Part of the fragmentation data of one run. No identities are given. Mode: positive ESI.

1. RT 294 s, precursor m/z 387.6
387.6:100 285.4:36 372.6:10 286.4:5 353.5:4 387.5:4 313.5:4 244.3:3 129.2:3 137.2:3 312.5:2 371.5:2 307.4:2 86.2:2 335.4:2 373.6:2 353.4:1

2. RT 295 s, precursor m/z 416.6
381.5:100 335.4:50 363.5:50 399.5:44 381.5:43 363.5:39 416.6:37 416.6:34 353.5:30 321.4:26 239.4:23 195.3:23 275.4:23 349.4:22 289.4:22 70.1:21 416.7:16 381.5:14

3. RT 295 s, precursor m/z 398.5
367.5:100 365.5:54 383.5:37 347.5:35 297.4:27 319.4:24 382.5:21 382.5:20 323.4:18 337.5:15 273.4:15 111.2:14 287.4:13 189.3:13 335.4:13 365.4:13 173.5:13 347.5:13 333.4:12 265.3:10 319.4:8 347.4:7

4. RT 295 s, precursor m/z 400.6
400.5:100 365.5:50 383.5:35 319.4:25 347.5:25 400.6:24 337.5:18 173.5:17 301.4:16 365.4:16 400.6:14 365.5:13 369.5:13 305.4:12 368.5:12 400.6:12 337.4:10 319.4:8 383.5:8 347.4:6 299.4:5

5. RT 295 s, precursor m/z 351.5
351.5:100 351.5:88 319.4:24 333.5:19 334.5:19 291.4:13 351.5:12 274.4:12 351.6:12 320.4:9 287.4:8 301.4:7 246.4:7 138.2:7 292.4:7 334.5:7 127.2:4

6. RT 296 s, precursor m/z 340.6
340.6:100 322.6:84 209.4:46 114.2:24 227.4:23 96.2:19 323.6:12 113.2:9 226.4:6 210.4:4 69.1:3 228.4:2 228.4:2 340.5:1 115.2:1 173.5:1

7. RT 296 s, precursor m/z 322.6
322.5:100 322.6:66 209.4:49 322.5:23 114.2:20 322.4:18 291.4:13 305.5:13 281.4:11 113.2:11 96.2:11 246.4:8 273.4:8 322.5:8 173.5:7 306.4:7

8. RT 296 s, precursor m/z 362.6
362.6:100 362.6:13 362.5:7 345.5:2 327.4:2 362.5:1 299.4:1 362.5:1 281.4:1 115.2:1

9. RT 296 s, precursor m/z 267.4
180.3:100 120.2:84 267.4:28 207.3:27 60.1:26 267.4:25 249.4:9 204.3:8 235.3:8 221.3:7 163.3:6 121.2:6 163.2:5 162.3:4 190.3:4 249.4:4 70.1:2

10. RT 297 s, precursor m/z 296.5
296.5:100 296.5:43 103.1:16 296.4:13 89.1:8 222.4:7 87.1:7 296.4:7 278.4:6 279.4:6 264.4:6 215.3:5 131.2:5 197.2:5 169.2:4 296.6:4 278.4:4 278.5:3 264.4:3 264.3:3

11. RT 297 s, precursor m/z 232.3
85.1:100 232.4:74 183.2:65 99.1:61 155.2:50 201.3:48 137.2:42 115.2:34 165.2:24 215.3:22 232.4:20 55.1:13 83.1:11 173.5:11 232.3:10 55.1:9 109.2:8 87.1:8 106.1:8 57.1:7 183.2:3 150.1:3 168.1:3

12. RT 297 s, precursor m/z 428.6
411.6:100 393.5:65 89.1:44 411.5:40 347.5:35 365.5:33 375.5:32 393.5:32 428.6:29 375.5:29 111.2:28 133.2:25 99.1:25 87.1:24 69.1:19 333.4:19 412.6:17 393.5:9 428.7:9 169.2:8

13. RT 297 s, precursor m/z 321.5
321.5:100 321.5:54 303.4:18 321.5:15 289.4:13 261.4:13 304.4:8 281.4:6 290.4:4 304.5:4 98.2:4 276.4:4 321.4:4 271.4:4 262.4:4 124.2:4

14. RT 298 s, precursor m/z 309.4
120.2:100 166.3:64 84.1:30 309.5:24 309.5:14 144.2:14 292.4:11 186.3:8 277.4:8 246.4:7 131.2:5 309.5:5 59.1:5 291.4:4 121.2:4 232.3:4

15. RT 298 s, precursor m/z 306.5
306.5:100 306.5:36 274.4:20 288.4:15 96.2:12 256.4:10 306.4:10 228.4:9 289.4:7 275.4:6 262.5:5 205.3:5 260.4:5 247.4:3 214.3:3 289.4:2 274.3:1

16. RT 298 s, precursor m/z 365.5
365.5:100 365.6:38 316.4:18 365.5:18 347.5:18 333.5:17 365.6:17 348.5:12 291.5:10 347.5:10 274.4:9 333.4:9 278.4:8 305.5:7 288.4:6 334.5:6 347.4:6

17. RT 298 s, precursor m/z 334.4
334.5:100 334.5:23 186.3:20 116.2:14 228.3:12 168.2:9 266.3:7 210.3:6 334.6:5 126.2:5 316.4:5 293.4:4 256.3:4 178.2:4 334.5:4 196.3:4 158.2:3 150.2:3 206.2:3 95.1:3 99.1:2

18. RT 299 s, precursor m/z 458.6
423.5:100 405.5:63 458.6:48 441.6:44 423.6:44 377.5:37 173.5:36 395.5:32 363.5:27 424.6:25 359.5:24 381.5:23 409.5:22 391.5:22 405.6:21 423.5:21 345.4:21 373.5:16 377.5:11 441.5:11 331.4:10

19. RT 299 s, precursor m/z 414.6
379.5:100 169.2:78 379.5:67 361.5:56 397.5:55 397.5:49 333.5:42 201.3:38 414.6:34 351.5:34 155.2:33 351.5:33 333.4:33 315.4:29 414.6:29 361.4:28 396.5:23 380.5:23 365.4:22 319.4:19 127.2:14 347.4:14

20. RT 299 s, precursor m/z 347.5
316.5:100 317.5:14 242.3:11 315.4:8 284.4:7 173.5:6 243.4:5 317.4:5 331.5:4 207.3:4 307.4:3 289.4:3 288.4:3 130.2:3 241.3:3 256.4:3 183.2:2 85.1:2

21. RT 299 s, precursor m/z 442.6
407.5:100 425.6:55 389.5:50 442.6:48 361.5:46 379.5:37 407.5:30 343.5:27 442.6:25 173.5:23 347.5:22 424.6:22 408.5:22 425.5:22 426.6:21 379.5:19 315.4:19 389.5:15 197.2:15 127.2:13 393.5:10

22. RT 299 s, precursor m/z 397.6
397.6:100 397.6:56 380.5:44 363.5:38 381.5:34 379.5:32 363.5:28 365.5:26 362.5:22 381.5:21 335.4:19 345.5:18 320.4:18 380.5:16 345.4:15 397.6:14

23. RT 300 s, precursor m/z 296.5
103.1:100 296.5:60 89.1:52 87.1:42 279.4:40 296.5:33 131.2:30 296.5:21 133.2:21 251.4:19 175.3:18 177.3:15 147.2:13 296.4:12 191.3:12 59.1:10 278.5:9 215.3:2 238.2:1

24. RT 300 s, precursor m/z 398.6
398.6:100 363.5:71 398.5:70 363.5:61 381.5:61 380.5:59 381.5:49 335.4:48 398.6:46 345.5:45 398.6:44 317.4:43 173.5:40 366.5:38 317.5:32 289.4:26 127.2:20 331.4:19

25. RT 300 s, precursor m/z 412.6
377.5:100 395.5:86 412.6:75 412.6:75 349.5:55 331.4:48 412.6:41 359.5:39 377.5:34 359.5:31 396.5:30 317.4:29 378.5:28 313.4:28 271.4:27 394.5:26 103.1:25 377.5:22 362.4:14

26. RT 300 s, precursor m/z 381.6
381.6:100 105.2:22 246.4:17 119.2:13 229.4:13 381.5:9 109.2:7 381.6:5 201.4:5 95.2:4 145.2:4 211.4:4 196.3:4 164.2:3 118.2:3 247.4:3

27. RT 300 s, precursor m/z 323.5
323.5:100 323.5:65 306.4:55 291.4:38 323.4:20 305.5:17 246.4:14 273.4:13 259.4:13 264.4:13 232.3:9 323.6:9 247.4:8 204.3:8 292.4:7 180.3:7 274.3:5

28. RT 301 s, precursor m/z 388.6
89.1:100 133.2:70 371.6:56 177.3:21 372.6:10 327.5:5 134.2:4 283.5:4 221.4:4 90.2:4 87.1:4 388.6:3 130.2:2 388.6:2 239.4:2 173.5:2

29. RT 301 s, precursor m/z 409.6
409.6:100 409.6:22 391.5:13 392.5:12 377.5:12 173.5:7 374.5:7 409.6:7 349.5:7 359.5:6 331.5:6 393.5:5 393.5:5 375.5:5 363.5:5 375.5:4 409.7:3

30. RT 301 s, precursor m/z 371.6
89.1:100 133.2:58 177.3:15 130.2:11 337.5:10 371.6:10 355.5:8 319.4:7 129.2:6 371.5:6 354.5:6 371.6:5 291.4:5 337.4:4 111.2:4 231.3:4 103.1:2

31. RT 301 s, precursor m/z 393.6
393.6:100 393.6:14 375.5:5 393.5:4 393.6:3 376.5:2 376.5:2 173.5:2 361.5:2 334.5:2 376.5:1 316.4:1 352.5:1 348.5:1 362.5:1 86.2:1

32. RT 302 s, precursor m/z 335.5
303.4:100 335.5:77 335.5:26 229.3:19 304.4:10 230.3:10 335.5:8 271.4:6 317.5:6 243.4:5 275.4:5 318.4:5 120.2:5 335.6:4 318.4:3 303.4:3 85.1:2 69.1:2

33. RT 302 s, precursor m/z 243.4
130.2:100 70.1:49 86.2:30 243.4:14 243.4:1 173.5:1 146.3:1

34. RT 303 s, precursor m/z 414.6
381.5:100 399.5:47 363.5:46 335.4:44 381.5:36 353.5:36 363.5:32 321.4:28 349.4:24 317.4:21 167.2:21 317.5:19 382.5:19 345.4:19 275.4:18 345.5:18 331.4:14 335.4:11 285.4:10 381.5:10 353.4:9

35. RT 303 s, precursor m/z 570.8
174.3:100 124.2:28 570.8:20 570.8:12 173.5:11 83.1:10 175.3:9 188.3:8 156.3:7 535.7:6 126.2:5 243.4:5 553.7:4 517.6:3 130.2:3 128.2:3 88.2:3 536.7:3 116.2:3 534.7:2 553.7:2 155.2:2 118.2:2 98.2:2 554.7:2 127.2:2 474.7:2 277.3:2

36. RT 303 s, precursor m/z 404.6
404.6:100 404.6:49 369.5:37 404.6:36 351.5:24 323.4:21 341.5:14 309.4:14 337.4:14 369.5:12 173.5:12 387.5:12 305.4:11 404.5:10 351.5:10 141.2:10 319.4:8 341.4:5 277.3:5 323.4:5

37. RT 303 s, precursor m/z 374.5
374.6:100 374.6:87 176.3:84 72.2:43 171.3:37 374.5:30 339.4:28 102.2:24 144.2:20 116.2:20 311.4:19 357.5:18 293.4:17 339.5:17 321.5:17 279.4:15

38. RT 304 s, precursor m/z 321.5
321.5:100 321.5:89 59.1:70 203.1:30 303.4:27 262.2:23 321.5:23 321.3:22 88.2:21 289.4:16 263.2:15 304.4:13 261.4:12 173.5:11 275.4:9 193.1:9 290.4:8 258.4:7 262.4:7 175.1:7 280.4:7 321.4:6 235.2:4 305.3:4

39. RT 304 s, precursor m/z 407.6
407.6:100 407.5:49 407.6:42 407.7:36 389.5:20 389.6:19 375.5:16 390.5:14 391.5:11 375.5:11 141.2:9 367.5:9 390.5:9 347.5:8 361.5:7 330.5:6 390.6:6 127.2:4

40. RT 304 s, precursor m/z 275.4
86.2:100 146.3:65 84.1:28 258.4:12 275.4:11 130.2:10 275.4:8 184.3:7 69.1:6 198.3:6 212.3:6 275.5:4 257.4:3 275.5:3 275.4:3 275.5:2

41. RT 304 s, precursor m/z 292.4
292.4:100 292.5:37 292.5:23 292.4:7 160.3:5 274.4:4 232.4:4 260.4:3 261.4:3 173.5:2 202.3:2 274.4:2 246.4:2 260.3:2 251.4:2 274.5:2 169.2:1 251.3:1

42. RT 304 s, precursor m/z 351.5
351.5:100 351.5:83 319.4:27 333.5:24 334.5:23 351.6:20 291.4:16 277.4:14 274.4:13 291.5:13 301.4:12 292.4:11 306.4:11 180.3:11 302.4:10 320.4:10

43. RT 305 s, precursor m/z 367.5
367.6:100 233.4:21 350.6:13 367.5:9 350.5:5 335.5:4 349.5:4 260.5:4 204.4:4 367.6:3 173.5:3 350.5:3 234.4:3 318.4:2 322.4:2 333.5:2 327.4:1

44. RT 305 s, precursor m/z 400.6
365.5:100 365.5:98 383.5:59 400.6:50 337.5:46 347.5:44 319.4:41 301.4:36 173.5:36 365.4:33 347.5:32 291.4:30 305.4:26 245.4:25 259.4:23 287.4:23 323.4:22 319.4:13

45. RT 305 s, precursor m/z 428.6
393.5:100 411.5:77 428.6:48 375.5:46 393.5:45 365.5:43 347.5:40 375.5:38 333.4:33 411.6:28 329.4:27 379.5:26 347.5:22 301.4:22 428.6:22 329.5:21 69.1:13

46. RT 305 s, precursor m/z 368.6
368.6:100 350.6:66 368.6:35 368.6:28 204.4:20 260.5:17 351.6:16 368.5:15 368.5:14 333.5:11 351.5:11 351.5:9 337.5:8 350.5:8 352.5:7 287.4:7 327.4:4

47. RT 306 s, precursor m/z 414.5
379.5:100 379.5:76 361.5:61 397.5:59 351.5:39 397.5:39 414.6:35 333.5:33 414.5:29 351.5:29 333.4:28 361.4:27 315.4:27 343.5:26 414.6:26 319.4:25 155.2:25 127.2:22 169.2:22 319.4:20 365.4:18

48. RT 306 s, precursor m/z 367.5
367.6:100 233.4:18 367.5:11 350.6:8 367.6:7 335.5:6 350.5:6 349.5:6 350.5:4 333.5:3 351.5:3 290.4:3 349.5:3 307.4:3 322.4:3 335.5:3 327.4:2 146.9:1

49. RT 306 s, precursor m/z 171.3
135.2:100 93.2:84 153.2:83 107.2:56 95.1:40 111.2:33 83.2:28 79.1:27 55.1:14 55.1:12 67.1:12 117.2:9 91.1:9 83.1:8 71.1:8 125.2:7 171.3:6

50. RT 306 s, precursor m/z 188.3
153.2:100 135.2:59 171.3:41 93.2:32 107.2:23 95.1:13 111.2:12 83.2:8 79.1:7 55.1:3 117.2:3 67.1:3 125.2:2 83.1:2 128.2:2 55.1:2 188.3:2

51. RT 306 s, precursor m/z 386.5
386.6:100 351.5:63 351.5:57 323.4:41 369.5:40 333.5:39 305.4:32 369.5:30 386.6:26 195.3:26 305.4:25 333.4:21 291.4:21 287.4:19 368.5:19 337.4:19 319.4:13 231.3:12

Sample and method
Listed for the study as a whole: Synechococcus, environmental samples
Instrument: Orbitrap ID-X
This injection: extract: PPL solid-phase extraction; method: Orbitrap ID-X, positive mode, MS2
Dataset: DOM Interlab-LCMS 2021 - lab13
Keywords: DOM, Interlab study
